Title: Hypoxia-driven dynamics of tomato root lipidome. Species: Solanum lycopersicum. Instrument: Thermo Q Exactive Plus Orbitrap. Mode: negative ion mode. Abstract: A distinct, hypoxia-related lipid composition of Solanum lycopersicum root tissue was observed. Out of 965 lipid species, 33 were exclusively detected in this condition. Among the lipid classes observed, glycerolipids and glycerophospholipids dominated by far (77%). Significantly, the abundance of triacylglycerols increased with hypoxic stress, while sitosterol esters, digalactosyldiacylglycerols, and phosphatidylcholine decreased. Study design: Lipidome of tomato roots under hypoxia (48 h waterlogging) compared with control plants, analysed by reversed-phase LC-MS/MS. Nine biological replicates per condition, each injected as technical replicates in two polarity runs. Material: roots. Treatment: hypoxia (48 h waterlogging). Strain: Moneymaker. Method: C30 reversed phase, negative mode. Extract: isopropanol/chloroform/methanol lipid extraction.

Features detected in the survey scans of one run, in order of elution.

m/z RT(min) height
133.922 14.91 2.3e5
113.023 14.91 2.1e5
114.933 14.91 1.7e5
101.932 14.91 1.6e5
220.877 14.91 1.4e5
130.928 14.91 1.0e5
213.910 14.91 9.0e4
160.917 14.91 7.6e4
303.899 14.91 7.4e4
218.877 14.91 6.9e4
162.892 14.91 6.8e4
101.940 14.91 6.5e4
341.857 14.91 5.8e4
134.921 14.91 5.5e4
271.016 14.91 5.4e4
117.935 14.93 4.0e5
156.980 14.93 3.4e5
142.928 14.93 2.4e5
159.978 14.93 2.1e5
749.534 14.93 1.9e5
160.973 14.93 1.9e5
112.980 14.93 1.9e5
145.930 14.93 1.8e5
258.901 14.93 1.5e5
131.914 14.93 1.3e5
219.878 14.93 1.3e5
134.893 14.93 1.1e5
200.858 14.93 7.3e4
190.920 14.93 7.0e4
261.914 14.93 6.7e4
160.978 14.93 6.3e4
118.923 14.94 2.4e5
113.022 14.94 1.2e5
112.945 14.95 1.5e5
173.925 14.98 9.4e4
770.570 14.98 5.8e4
149.936 14.99 3.4e5
754.540 14.99 1.1e5
112.980 15.00 1.7e5
112.946 15.02 1.4e5
112.980 15.02 1.4e5
113.023 15.04 1.7e5
792.577 15.06 1.6e5
112.989 15.06 1.3e5
146.922 15.06 1.3e5
755.543 15.06 5.8e4
112.991 15.06 5.3e4
112.945 15.07 1.2e5
628.531 15.09 7.6e4
239.059 15.13 9.6e4
165.040 15.13 6.6e4
856.608 15.14 1.5e5
112.944 15.14 9.3e4
145.930 15.16 6.4e4
112.981 15.19 1.2e5
584.526 15.20 1.7e5
583.473 15.20 1.4e5
989.642 15.21 2.3e5
113.023 15.21 1.5e5
813.576 15.21 7.6e4
652.514 15.23 1.7e5
584.477 15.23 6.5e4
158.990 15.24 8.2e4
112.980 15.27 1.3e5
145.922 15.29 2.5e5
112.945 15.29 1.1e5
113.988 15.30 4.2e5
113.023 15.30 1.6e5
112.980 15.30 1.4e5
146.922 15.30 1.2e5
180.972 15.30 1.1e5
863.566 15.32 1.2e5
113.023 15.36 1.3e5
977.642 15.37 6.4e4
112.980 15.40 1.5e5
197.962 15.40 1.0e5
113.925 15.41 2.3e5
342.855 15.41 1.1e5
261.914 15.41 8.1e4
148.918 15.41 6.9e4
271.016 15.41 6.4e4
294.950 15.46 7.9e4
200.858 15.46 1.3e5
341.857 15.46 9.1e4
134.893 15.47 2.5e5
113.022 15.47 1.4e5
133.922 15.50 2.2e5
112.945 15.50 1.4e5
113.925 15.51 2.5e5
101.932 15.51 1.5e5
149.936 15.52 3.5e5
112.980 15.52 1.7e5
699.498 15.52 5.5e4
127.039 15.52 5.5e4
844.608 15.53 3.9e5
475.379 15.53 2.8e5
113.024 15.53 1.8e5
814.606 15.55 7.1e4
749.534 15.62 1.6e5
738.507 15.62 1.2e5
113.023 15.64 1.6e5
750.537 15.65 7.6e4
158.990 15.66 9.6e4
642.547 15.68 3.0e5
112.981 15.68 1.5e5
930.660 15.69 2.0e5
745.549 15.71 8.0e4
931.663 15.72 1.3e5
768.555 15.76 2.5e5
112.980 15.76 1.8e5
113.925 15.77 2.8e5
113.023 15.77 2.0e5
112.944 15.78 1.2e5
113.023 15.79 1.8e5
131.914 15.79 1.2e5
101.940 15.79 5.7e4
113.925 15.82 2.9e5
112.980 15.84 1.8e5
158.990 15.84 9.9e4
134.921 15.84 6.5e4
113.925 15.85 3.4e5
118.923 15.85 2.8e5
133.922 15.85 2.7e5
114.933 15.85 2.0e5
547.362 15.85 1.9e5
112.946 15.85 1.7e5
130.928 15.85 1.1e5
131.914 15.88 1.6e5
100.925 15.89 2.0e5
775.550 15.89 6.4e4
844.608 15.92 2.1e5
589.484 15.95 2.2e5
738.550 15.98 7.2e4
112.980 15.99 1.6e5
590.487 15.99 8.1e4
666.529 15.99 8.0e4
703.477 15.99 6.4e4
133.922 16.04 2.9e5
856.608 16.04 2.6e5
112.945 16.04 1.8e5
826.561 16.04 1.2e5
173.925 16.04 1.2e5
801.574 16.04 7.8e4
598.542 16.04 7.6e4
756.556 16.05 1.2e5
162.892 16.05 1.1e5
118.923 16.07 3.4e5
832.608 16.07 2.7e5
113.024 16.07 1.5e5
794.571 16.08 6.3e4
113.023 16.09 1.8e5
113.024 16.14 1.7e5
131.914 16.14 1.7e5
130.928 16.14 1.3e5
113.925 16.15 3.6e5
112.946 16.15 1.7e5
133.922 16.16 3.1e5
100.925 16.16 1.9e5
121.028 16.16 1.6e5
115.924 16.16 5.7e4
115.878 16.16 5.3e4
113.925 16.18 3.5e5
112.980 16.18 1.7e5
158.967 16.18 5.5e4
649.409 16.20 5.3e4
112.980 16.21 1.5e5
113.023 16.21 2.2e5
149.936 16.22 3.3e5
200.858 16.22 2.1e5
256.906 16.22 7.8e4
101.923 16.22 7.6e4
102.931 16.22 7.2e4
160.973 16.23 2.6e5
112.945 16.23 1.6e5
112.981 16.23 1.4e5
827.590 16.27 2.5e5
136.890 16.27 1.1e5
134.893 16.29 3.5e5
114.933 16.29 2.2e5
334.855 16.29 6.6e4
113.023 16.32 1.9e5
100.925 16.33 2.1e5
133.922 16.34 3.1e5
112.946 16.34 1.6e5
199.850 16.34 9.1e4
142.928 16.35 3.9e5
763.549 16.35 7.5e4
213.910 16.37 1.7e5
146.921 16.38 1.6e5
227.982 16.38 5.4e4
113.925 16.39 4.3e5
303.899 16.39 1.3e5
259.901 16.39 1.2e5
190.920 16.39 7.7e4
330.857 16.39 6.6e4
119.923 16.39 6.1e4
115.959 16.39 5.5e4
118.935 16.40 8.8e4
201.858 16.40 5.5e4
115.924 16.41 5.8e4
